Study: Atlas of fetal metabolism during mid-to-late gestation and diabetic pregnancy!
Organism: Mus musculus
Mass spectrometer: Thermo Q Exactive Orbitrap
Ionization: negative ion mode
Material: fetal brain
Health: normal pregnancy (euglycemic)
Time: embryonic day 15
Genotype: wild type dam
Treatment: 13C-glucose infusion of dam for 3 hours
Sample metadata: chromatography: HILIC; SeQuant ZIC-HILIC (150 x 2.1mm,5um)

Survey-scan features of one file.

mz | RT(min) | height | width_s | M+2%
173.1272 | 12.93 | 2.9e4 | 20 | -
182.9264 | 12.93 | 2.5e4 | 52 | -
381.2022 | 12.93 | 1.8e4 | 440 | -
131.0812 | 12.99 | 2.3e5 | 27 | -
182.9352 | 12.99 | 1.4e5 | 27 | -
369.1970 | 12.99 | 1.3e5 | 20 | -
347.2152 | 12.99 | 7.9e4 | 20 | -
279.0681 | 12.99 | 7.6e4 | 30 | -
271.0809 | 12.99 | 6.1e4 | 33 | -
229.0610 | 12.99 | 5.4e4 | 27 | -
174.1007 | 12.99 | 5.4e4 | 27 | -
213.0834 | 12.99 | 4.5e4 | 30 | -
343.0625 | 12.99 | 3.7e4 | 61 | -
315.0443 | 12.99 | 3.7e4 | 30 | -
362.1470 | 12.99 | 3.3e4 | 30 | -
335.0254 | 12.99 | 2.0e4 | 27 | -
475.1612 | 12.99 | 1.8e4 | 20 | -
485.0246 | 12.99 | 1.5e4 | 30 | -
347.0687 | 12.99 | 1.5e4 | 16 | -
445.1921 | 12.99 | 1.4e4 | 16 | -
489.1555 | 12.99 | 1.2e4 | 16 | -
467.1737 | 12.99 | 1.2e4 | 16 | -
235.0781 | 13.04 | 1.2e5 | 30 | -
293.0626 | 13.04 | 8.6e4 | 30 | -
301.0500 | 13.04 | 7.7e4 | 30 | -
257.0862 | 13.04 | 6.5e4 | 27 | -
178.0586 | 13.04 | 6.4e4 | 27 | -
384.1915 | 13.04 | 6.0e4 | 27 | -
391.1790 | 13.04 | 5.0e4 | 20 | -
253.0760 | 13.04 | 4.4e4 | 27 | -
184.9329 | 13.04 | 4.4e4 | 59 | -
295.0328 | 13.04 | 3.6e4 | 30 | -
211.0592 | 13.04 | 3.6e4 | 27 | -
173.0777 | 13.04 | 3.3e4 | 23 | -
233.9234 | 13.04 | 2.9e4 | 106 | -
173.1631 | 13.04 | 2.8e4 | 27 | -
173.0957 | 13.04 | 2.7e4 | 23 | -
94.9691 | 13.04 | 2.5e4 | 72 | -
319.0482 | 13.04 | 2.4e4 | 23 | -
156.0766 | 13.04 | 2.4e4 | 27 | -
407.0480 | 13.04 | 1.7e4 | 27 | -
251.0935 | 13.04 | 1.7e4 | 30 | -
341.0423 | 13.04 | 1.7e4 | 27 | -
172.9326 | 13.04 | 1.4e4 | 40 | -
317.0236 | 13.04 | 1.4e4 | 30 | -
369.1848 | 13.04 | 1.4e4 | 13 | -
94.9760 | 13.04 | 1.3e4 | 50 | -
275.9345 | 13.04 | 1.3e4 | 239 | -
373.0651 | 13.04 | 1.2e4 | 20 | -
172.9491 | 13.04 | 1.2e4 | 110 | -
182.9375 | 13.10 | 1.2e5 | 40 | -
154.0608 | 13.10 | 3.0e4 | 61 | -
173.1294 | 13.10 | 2.7e4 | 20 | -
173.0802 | 13.10 | 2.3e4 | 30 | -
173.1095 | 13.10 | 2.1e4 | 27 | -
295.0418 | 13.10 | 1.9e4 | 30 | -
155.9456 | 13.10 | 1.8e4 | 177 | -
251.0522 | 13.10 | 1.7e4 | 23 | -
337.0265 | 13.10 | 1.5e4 | 30 | -
174.9536 | 13.15 | 1.1e5 | 170 | -
182.8957 | 13.15 | 1.0e5 | 23 | -
234.9206 | 13.15 | 1.8e4 | 75 | -
173.0427 | 13.15 | 1.5e4 | 44 | -
385.0322 | 13.15 | 1.3e4 | 30 | -
154.9460 | 13.21 | 1.9e5 | 191 | -
232.9239 | 13.21 | 1.8e5 | 166 | -
173.9564 | 13.21 | 1.6e5 | 177 | -
317.8732 | 13.21 | 2.3e4 | 24 | -
240.8699 | 13.21 | 1.3e4 | 142 | -
235.1808 | 13.21 | 1.3e4 | 184 | -
170.1002 | 13.27 | 1.7e4 | 338 | -
153.0656 | 13.27 | 1.4e4 | 30 | -
182.9550 | 13.32 | 1.2e5 | 66 | -
197.9567 | 13.32 | 1.4e4 | 413 | -
173.0173 | 13.32 | 1.3e4 | 167 | -
298.9128 | 13.38 | 4.5e4 | 277 | -
308.0569 | 13.38 | 2.8e4 | 190 | -
136.9482 | 13.38 | 2.0e4 | 256 | -
471.0860 | 13.44 | 2.8e4 | 20 | -
94.9695 | 13.44 | 2.0e4 | 33 | -
180.9510 | 13.44 | 1.4e4 | 245 | -
257.9240 | 13.44 | 1.3e4 | 182 | -
328.0577 | 13.44 | 1.2e4 | 134 | -
361.1497 | 13.44 | 1.2e4 | 307 | -
449.1039 | 13.49 | 1.7e5 | 20 | 12
182.9305 | 13.49 | 5.1e4 | 31 | -
224.0480 | 13.49 | 3.6e4 | 20 | -
310.9015 | 13.49 | 3.2e4 | 159 | -
220.9353 | 13.49 | 3.2e4 | 297 | -
184.9297 | 13.49 | 2.1e4 | 44 | -
320.8953 | 13.49 | 2.0e4 | 162 | -
152.9257 | 13.49 | 1.9e4 | 232 | -
286.0125 | 13.49 | 1.6e4 | 177 | -
297.9166 | 13.49 | 1.4e4 | 212 | -
172.9820 | 13.49 | 1.3e4 | 118 | -
236.9207 | 13.49 | 1.3e4 | 236 | -
209.1009 | 13.55 | 7.2e4 | 27 | -
118.9502 | 13.55 | 5.1e4 | 215 | -
184.8932 | 13.55 | 4.3e4 | 34 | -
307.0790 | 13.55 | 1.9e4 | 41 | -
